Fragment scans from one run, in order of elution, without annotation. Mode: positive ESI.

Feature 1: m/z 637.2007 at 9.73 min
S [>25%]: 559.2686, 619.2867, 560.2755, 587.2624, 362.9268, 620.2933, 588.2648, 430.9142
M [5-25%]: 226.9523, 473.2341, 549.2790, 577.2764, 634.4509, 561.2748, 621.2935, 459.2087, 550.2866, 578.2879, 545.2457, 573.2465, 158.9609, 515.2402, 517.2128, 605.2682, 635.3900, 486.2403, 513.2228, 450.2718, 503.2335, 498.8930, 477.2433, 579.2896, 422.2493, 503.2604, 341.2423, 525.3085

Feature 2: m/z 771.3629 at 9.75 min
S [>25%]: 607.4677, 380.3150, 511.4086, 439.3883, 647.4903, 608.4689, 565.4533
M [5-25%]: 455.3756, 265.2515, 430.9067, 687.5262, 456.3820, 465.8604, 362.9246, 769.5826, 566.8813, 768.6664, 648.5013, 116.0686, 184.0702, 217.1005, 129.0661, 375.0819, 661.4094, 683.4766, 757.5141, 525.4271, 442.2946, 495.1671, 135.1143, 296.8919, 381.3545, 634.8758, 751.5239, 241.0797, 351.1975

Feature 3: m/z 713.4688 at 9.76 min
S [>25%]: 352.2826, 353.2915, 411.3536, 709.3951, 254.2454
M [5-25%]: 194.0939, 343.2111, 341.2382, 184.0673, 252.8798, 278.1388, 435.2607, 367.3131, 392.2956, 709.4622, 135.1072, 237.2178, 357.2675, 666.4688, 221.2181, 389.1962, 351.2344, 387.2321, 475.1302, 308.2993, 387.0638, 355.0895, 359.3465, 433.2497, 489.3568, 390.4337, 252.0199, 91.9575, 320.1603, 421.1182, 519.1829

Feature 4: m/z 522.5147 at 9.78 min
S [>25%]: 270.3122, 388.8544, 271.3228, 210.1165, 332.2395, 355.2729, 411.1866, 221.9494, 252.8700, 111.1177, 507.5332, 257.1180, 405.2118, 342.2309, 514.1169, 166.0887, 199.1632, 301.1715, 398.1931, 410.8749, 477.3108, 519.3403, 519.5496, 520.7885, 331.2228, 385.2335, 503.3630, 520.2891, 268.2888, 365.2162, 453.2127, 421.2117, 445.3640, 367.1619

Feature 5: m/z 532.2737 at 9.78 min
S [>25%]: 529.3966, 324.8552, 522.3699, 381.3769, 529.8270, 529.8638, 499.2966, 529.3509, 492.0758, 151.0348, 395.7471, 371.1569, 280.1964, 521.8857, 192.0671, 224.0948, 462.2630, 482.2299, 63.8906, 381.7889, 440.3853, 217.0970, 450.7508, 432.3427, 298.1714, 409.2471, 392.1927, 221.1439, 529.4424, 529.2456

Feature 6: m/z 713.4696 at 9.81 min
S [>25%]: 352.2823, 353.2866, 411.3541, 237.2180
M [5-25%]: 711.4280, 412.3580, 414.2857, 456.2377, 136.0569, 710.1129, 655.3167, 545.3087, 711.4899, 158.9556, 461.3306, 226.9453, 259.0742, 370.2955, 685.3485, 131.0854, 255.1563, 353.2612, 589.3618, 687.4180, 236.2316, 388.2031, 669.5866, 225.1653, 356.9172, 554.2053, 116.0678, 273.0943, 364.1597, 379.3510, 288.9194, 208.2673

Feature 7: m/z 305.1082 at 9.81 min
S [>25%]: 303.1308, 303.0997, 158.0267, 303.1795

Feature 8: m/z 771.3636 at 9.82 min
S [>25%]: 607.4684, 439.3907, 380.3122, 226.9475, 647.4940, 608.4625
M [5-25%]: 567.4373, 498.8993, 511.4102, 455.3792, 702.8668, 135.1186, 314.2488, 399.2895, 362.9250, 355.1189, 440.4435, 456.2717, 229.1477, 266.1776, 381.3217, 355.2988, 357.6581, 757.6259, 265.9731, 343.2290, 448.9106, 130.0895, 171.1109, 313.2782, 420.3584, 694.6624, 317.1371, 398.3239, 568.4473, 721.0349

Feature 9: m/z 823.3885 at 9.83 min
S [>25%]: 567.2722, 497.3078, 568.2766, 349.1950, 313.2716, 821.5031, 569.2834, 439.3211, 459.3073, 158.9612, 161.1310, 523.5847, 498.3025, 687.8254
M [5-25%]: 230.1278, 277.1704, 127.0371, 221.1113, 236.1522, 698.9539, 707.6393, 226.9492, 329.2361, 483.2397, 184.0637, 369.2389, 531.0598, 803.4447, 585.2056, 597.3738, 661.4866, 293.2103, 586.4529, 774.9218, 430.3219, 405.2478

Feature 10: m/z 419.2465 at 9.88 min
S [>25%]: 359.2912, 360.2983
M [5-25%]: 149.0243, 417.2198, 363.0940, 295.1797, 296.2336, 384.1995, 361.2926, 415.3278, 382.0614, 174.9954, 128.0619, 216.9200, 382.2209, 183.0859, 136.0826, 152.0662, 321.1436, 331.2920, 387.3103, 218.9183, 374.2417, 417.2976, 201.2072, 247.2414, 299.0691, 313.2096, 377.3034, 378.2963, 246.2256, 377.2254, 385.3158, 154.0231, 292.1179, 350.1797

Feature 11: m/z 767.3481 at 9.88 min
S [>25%]: 489.2410, 519.2882, 520.2919
M [5-25%]: 765.5042, 763.5876, 226.9496, 403.3021, 179.1053, 439.1589, 495.3080, 764.6188, 385.1088, 263.2353, 216.9272, 657.5045, 209.1328, 581.6975, 763.9557, 764.5800, 337.1594, 381.2917, 277.2070, 236.1459, 317.2120, 495.2415, 566.4470, 683.5015, 204.1248, 221.1351, 360.2598, 526.1973, 297.2173, 313.2674, 421.3182, 465.2499, 474.1893

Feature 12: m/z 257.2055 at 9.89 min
S [>25%]: 229.2150, 247.2271
M [5-25%]: 230.2182, 181.1526, 93.0694, 191.1759, 117.0975, 133.0934
W [<5%]: 239.1476, 149.1506, 118.0952, 173.1534, 131.1083, 157.1228, 189.0842, 160.1425, 209.1917, 248.2253, 123.1098, 159.1355, 211.2010, 216.1454, 104.0745, 143.1017, 103.0742, 230.8711, 247.1788, 111.0800, 149.1336, 109.0988, 187.0568

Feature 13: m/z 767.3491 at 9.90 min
S [>25%]: 489.2403, 519.2912, 226.9504, 145.0984, 763.5977, 498.8993, 764.5894, 430.9082, 490.2493, 763.4974, 413.2659
M [5-25%]: 305.2008, 285.2451, 765.4916, 340.0884, 605.4153, 147.0825, 269.1826, 217.0824, 401.0570, 201.0798, 237.1685, 289.9216, 566.9049, 153.0491, 255.1088, 520.2893, 634.8776, 135.1187, 105.0694, 165.1310, 335.2547, 603.2974, 313.2662, 467.2733, 521.3064

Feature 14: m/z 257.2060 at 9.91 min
S [>25%]: 229.2151, 247.2218
M [5-25%]: 230.2166, 111.0842, 191.1778, 153.1222, 173.1517, 248.2306, 103.0751
W [<5%]: 195.1708, 160.1399, 211.2072, 163.1484, 135.1140, 149.1384, 117.0864, 131.1038, 101.0579, 109.1029, 134.0154, 148.1099, 249.2319, 97.1009, 167.1443, 209.1855, 101.0759, 217.1117, 93.0751, 163.1324, 177.1262

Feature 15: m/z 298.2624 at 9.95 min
S [>25%]: 184.8867, 257.2478, 281.0634, 159.9689, 290.8000, 206.2282, 296.1892, 48.0598, 170.1470, 254.9756, 296.1652, 200.8518, 247.2290, 296.2868, 252.8735, 275.2363, 199.1438, 233.1108, 153.1256, 207.9118, 235.2087, 279.1452
M [5-25%]: 283.1694

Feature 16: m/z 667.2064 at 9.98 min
S [>25%]: 566.2821, 549.2873, 521.2943, 492.2175, 505.2407, 422.2469, 650.3106, 593.2842, 503.2469, 576.2669, 421.2297, 575.2648, 649.3089, 493.2128, 665.4216
M [5-25%]: 522.3010, 575.3049, 567.2904, 465.2288, 646.4352, 489.2196, 504.2417, 260.0527, 558.2616, 361.1409, 547.2338, 548.2229, 529.2149, 594.3159, 621.2759, 351.1805, 356.9409, 283.2797, 397.9162, 197.0744, 420.2414

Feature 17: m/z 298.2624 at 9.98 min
S [>25%]: 283.1725, 190.9222, 158.9591, 242.1591, 239.1527, 288.1666, 223.0036, 239.2327, 257.2481

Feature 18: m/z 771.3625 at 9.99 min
S [>25%]: 439.3856, 567.4349, 380.3158, 568.4299
M [5-25%]: 607.4673, 226.9465, 441.3296, 430.9132, 725.4344, 381.3184, 455.3766, 158.9605, 565.4540, 441.2952, 635.8752, 362.9151, 413.2976, 498.9003, 768.4706, 142.0732, 314.2604, 739.4559, 149.0586, 329.2460, 141.0647, 456.2774, 217.1034, 334.0726, 165.1595, 280.1871, 296.9914, 442.3342, 566.8911, 153.0470, 769.4667, 399.2964

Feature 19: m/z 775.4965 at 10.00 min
S [>25%]: 567.4343, 439.3890, 568.4397, 380.3148, 771.4943
M [5-25%]: 455.3853, 441.3336, 607.4653, 569.4424, 772.4857, 440.3904, 381.3157, 380.3745, 427.3279, 773.6032, 442.3387, 329.2005, 455.3390, 542.0586, 226.9488, 244.1700, 773.4890, 385.2739, 461.2513, 357.2386, 266.2534, 441.2960, 511.4070, 515.2834, 489.7366, 341.1765, 336.3446, 365.0464, 288.1668, 398.3468, 424.3101

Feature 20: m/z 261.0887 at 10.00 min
S [>25%]: 259.1535, 259.2803, 179.9393, 219.0900, 203.1769, 159.1173, 259.1224, 259.0721

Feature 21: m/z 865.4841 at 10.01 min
S [>25%]: 402.3017, 184.0704, 320.8557, 861.6756, 552.3198, 362.9206, 429.2922, 863.5421, 277.1780, 445.3571, 158.9592, 252.8835, 414.1254, 638.3417, 214.0711, 226.9464, 732.6138, 685.4269, 699.8088, 722.5292, 154.0852, 160.0322, 320.8842, 296.3405, 355.1953, 144.0940, 418.2496, 435.2742, 521.3489, 832.5148, 355.9532, 479.2083, 573.2074
M [5-25%]: 156.9711, 224.9632, 415.2843

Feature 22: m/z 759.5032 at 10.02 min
S [>25%]: 380.3139, 757.6024, 381.3185, 439.3899
M [5-25%]: 742.6195, 116.0705, 440.3898, 489.2212, 336.3167, 757.4822, 741.6150, 149.0975, 449.1229, 402.2924, 376.0653, 193.1059, 588.8952, 189.0873, 755.6330, 171.1193, 335.3322, 286.1166, 567.5047, 615.3813, 265.2544, 398.0909, 189.1530, 201.1624, 393.2939, 135.0011, 227.9573, 597.3463, 740.6760, 756.5070, 757.4178, 117.0727

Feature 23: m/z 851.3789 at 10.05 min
S [>25%]: 363.2114, 511.2828, 595.2807, 675.4704, 288.2981, 656.4188, 533.2686, 275.1341, 847.5021, 717.4737, 185.0513, 277.1874, 849.4312, 464.2080, 780.9224, 311.9329, 582.8552, 849.5530, 195.1266, 252.8863, 566.8834, 242.9181, 243.2035, 721.4854, 250.1913, 158.9564, 377.3355, 769.4935, 278.0859, 291.1124, 468.9012, 580.8203, 714.8331, 484.2821, 489.2955, 498.3198

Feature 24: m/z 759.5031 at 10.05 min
S [>25%]: 380.3163, 439.3896, 381.3233, 756.4515, 757.6036, 265.9673, 430.9066, 741.6130, 116.0715, 279.2617, 440.3888, 556.8657, 135.1143, 288.0819, 642.4241, 217.1032, 739.5927, 135.0009, 270.9684, 336.3492, 438.7716, 289.1298
M [5-25%]: 264.9299, 382.3146, 428.2449, 469.9315, 534.0684, 670.3325, 688.8237, 709.3989, 216.9244, 240.2430, 564.4888, 226.9469, 309.0789, 401.0497

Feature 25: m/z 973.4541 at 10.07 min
S [>25%]: 731.3780, 659.3611, 363.0831, 463.1400, 547.2386, 347.0937, 759.4078, 577.2142, 535.1631, 955.6057, 333.0803, 491.1734, 423.2642, 348.0981, 405.1320, 732.3886, 519.2041
M [5-25%]: 745.3959, 549.1780, 464.1473, 619.2586, 956.5933, 477.1634, 647.2911, 660.3570, 319.0951, 362.9216, 802.4568, 258.0703, 538.1658, 605.2415, 575.2631, 702.8420, 591.2233, 639.3975, 675.3569

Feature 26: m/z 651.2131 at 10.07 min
S [>25%]: 559.2690, 560.2702, 587.2667, 633.3052
M [5-25%]: 550.2859, 522.2977, 549.2805, 513.2341, 579.2970, 588.2585, 485.2409, 562.2924, 561.2803, 449.2628, 578.2869, 503.2365, 379.9102, 487.2101, 476.2128, 531.2365, 634.3147, 649.4471, 477.2130, 421.2271, 174.0152, 253.0984, 493.2383, 523.3024, 473.2270, 147.1214, 264.1694, 635.3051, 422.2471, 461.2359, 474.2368, 648.7185

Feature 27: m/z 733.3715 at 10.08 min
S [>25%]: 313.2718, 571.4338, 314.2754
M [5-25%]: 243.1728, 403.2124, 241.1575, 157.0980, 223.1475, 277.1809, 224.1501, 386.2112, 573.4461, 458.8777, 715.4747, 159.0844, 327.1947, 499.4043, 121.1025, 185.1001, 104.0645, 173.0926, 216.7575, 221.1325, 540.3173, 200.1448, 259.1726, 333.1989, 510.2453, 239.1422, 455.0411, 570.3376, 603.5868, 271.0012, 412.0987, 155.1390, 471.2914

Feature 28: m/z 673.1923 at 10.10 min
S [>25%]: 599.2577, 671.4030, 627.2592, 671.5425, 583.2708, 600.2651, 655.2895, 657.3068, 629.2596, 527.2120, 537.2203, 601.2720, 555.2359, 609.2386, 671.3522, 656.2946, 382.3267, 671.3020, 483.2323, 655.4258, 423.2776, 585.4094, 561.2907, 670.6011
M [5-25%]: 337.1491, 488.3150, 530.5066, 336.9336, 498.2226, 171.0620, 295.2624, 411.2552, 497.3525, 556.2525, 473.9130, 574.3080

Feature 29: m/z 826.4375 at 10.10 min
S [>25%]: 785.4805, 497.3046, 313.2731
M [5-25%]: 703.4373, 786.4853, 315.1029, 663.4047, 704.4469, 314.2736, 243.0835, 571.4358, 814.5153, 373.1067, 813.5159, 369.1559, 357.2390, 757.4960, 128.0622, 744.4651, 357.2017, 575.2772, 265.1920, 637.3888, 223.1512, 569.3237, 583.3398, 498.3091, 215.1378, 824.5759, 185.0410, 377.2649, 743.4686, 475.3269, 822.5923
W [<5%]: 690.4323, 707.4226

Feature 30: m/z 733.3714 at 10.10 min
S [>25%]: 313.2724, 571.4362
M [5-25%]: 572.4373, 315.1966, 243.1714, 568.3298, 527.2831, 157.1060, 271.1815, 138.0279, 191.1807, 141.0726, 242.1577, 529.3249, 570.5166, 161.0959, 177.1211, 427.8502, 730.5198, 143.0949, 260.1747, 145.1028, 181.1012, 383.2726, 142.0709, 190.1340, 275.1212, 320.2000, 147.0811, 407.1016, 467.2487, 731.5162, 224.1431, 314.2748, 613.4593, 307.1513

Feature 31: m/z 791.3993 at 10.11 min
S [>25%]: 313.2722, 314.2744, 467.3680, 475.3271, 629.4737, 571.4332
M [5-25%]: 572.4367, 535.2447, 612.4642, 373.1823, 317.1682, 611.4675, 281.1890, 184.0806, 313.3264, 774.5225, 109.0990, 227.1409, 131.0881, 239.2350, 315.2807, 241.1672, 95.0495, 680.4683, 733.4786, 248.1563, 299.2015, 468.3796, 476.3216, 141.0718, 183.1174, 224.1639, 237.1324, 573.5167, 199.1076, 287.1407

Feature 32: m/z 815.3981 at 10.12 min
S [>25%]: 497.3062, 429.2418, 559.2841, 413.2667, 498.3098
M [5-25%]: 341.2050, 560.2988, 430.9279, 499.3116, 121.1003, 811.5204, 226.9511, 813.5087, 342.2353, 681.8283, 538.9030, 380.3112, 173.0402, 207.0607, 622.3701, 185.0703, 370.3416, 677.8647, 428.2450, 746.3451, 129.0683, 323.2225, 200.1476, 342.2047, 563.3360, 748.0257, 341.1188, 458.3134, 729.3688, 101.0281, 204.1079

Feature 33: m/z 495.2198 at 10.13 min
S [>25%]: 226.9522, 362.9366, 252.9749, 270.9488, 475.3195, 179.0700, 419.2831, 255.0775, 414.2668, 493.3160, 213.0415, 259.1101, 413.2635, 195.1183, 190.9688, 462.2939
M [5-25%]: 406.4191, 294.7939, 427.2862, 456.2984, 437.2517, 492.2666, 430.8926, 339.1503, 357.1775, 367.1474, 420.2656, 453.7814, 454.1587

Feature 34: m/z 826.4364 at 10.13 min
S [>25%]: 663.4023, 497.3057, 313.2729, 785.4777, 703.4332, 813.5033, 373.1050, 704.4442, 413.2653, 745.4479, 569.3246
M [5-25%]: 407.1614, 315.1054, 475.3278, 575.2810, 434.2879, 441.2924, 822.6005, 786.4856, 357.2048, 431.2426, 226.9446, 623.3613, 471.2296, 484.5800, 449.2216, 498.3204, 401.1556, 281.1896, 505.2820, 721.4599, 314.2770, 613.4946, 239.2357, 437.2726, 531.3956

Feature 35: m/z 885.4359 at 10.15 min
S [>25%]: 495.1674, 413.1550, 496.1688
M [5-25%]: 414.1585, 497.1741, 815.3165
W [<5%]: 362.8298, 494.4359, 301.0606, 415.1570, 498.1758

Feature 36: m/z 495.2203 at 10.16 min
S [>25%]: 226.8886, 108.0512, 413.1554, 414.1594, 238.8898, 383.2173, 493.1784, 362.8324, 335.0326, 353.1509, 158.9423, 168.0226, 219.0204, 405.2943, 283.1817, 268.2257, 492.1406, 109.0536, 269.2331, 454.0733, 155.0313, 358.9885, 228.8984, 492.1770, 128.1095, 453.6603
M [5-25%]: 288.8415, 429.1193

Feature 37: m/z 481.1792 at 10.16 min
S [>25%]: 413.1558, 414.1591
M [5-25%]: 415.1599, 188.9656, 301.0582
W [<5%]: 413.2107

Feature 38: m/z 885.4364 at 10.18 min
S [>25%]: 495.1689, 413.1545, 815.3083, 496.1667, 494.4370
M [5-25%]: 495.4383, 226.8925, 498.7719, 816.3154, 414.1592, 497.1826, 882.3185, 362.8250, 881.3170, 148.9904, 711.3188, 837.2949, 500.2434, 883.3115, 332.7574, 629.0000, 188.9695, 301.0693, 315.0321, 304.0141, 422.0421, 149.9853, 472.9814, 170.9418, 288.8345, 333.0986, 410.3613, 423.0849, 536.1748, 745.2455, 787.3534

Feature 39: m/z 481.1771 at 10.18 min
S [>25%]: 413.1576, 414.1611
M [5-25%]: 188.9687
W [<5%]: 415.1574, 301.0645, 479.1242, 439.2907, 177.1250

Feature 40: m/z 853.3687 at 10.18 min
S [>25%]: 461.2017, 413.1544
M [5-25%]: 462.2038, 415.1720, 537.1615, 298.9918, 416.1735, 597.1030, 575.1264, 463.2043, 361.0796, 729.2301, 226.8927, 301.1292, 851.3253, 538.1541, 356.0211, 391.1803, 809.7509
W [<5%]: 853.3683, 247.0677, 517.2047, 249.0480, 715.2189, 148.9803, 460.0798, 567.1997, 315.0745, 375.7432, 392.1839, 434.9524, 349.0509, 440.9728, 304.8820, 310.1640, 584.7749

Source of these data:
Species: Cyanobacteria
MS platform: maXis
Study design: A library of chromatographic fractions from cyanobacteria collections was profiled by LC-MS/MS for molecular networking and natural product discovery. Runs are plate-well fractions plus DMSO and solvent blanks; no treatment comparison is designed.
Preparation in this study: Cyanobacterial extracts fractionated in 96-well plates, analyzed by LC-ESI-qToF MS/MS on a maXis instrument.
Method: LC-ESI-qToF MS/MS, maXis
Dataset: Cyanobacteria
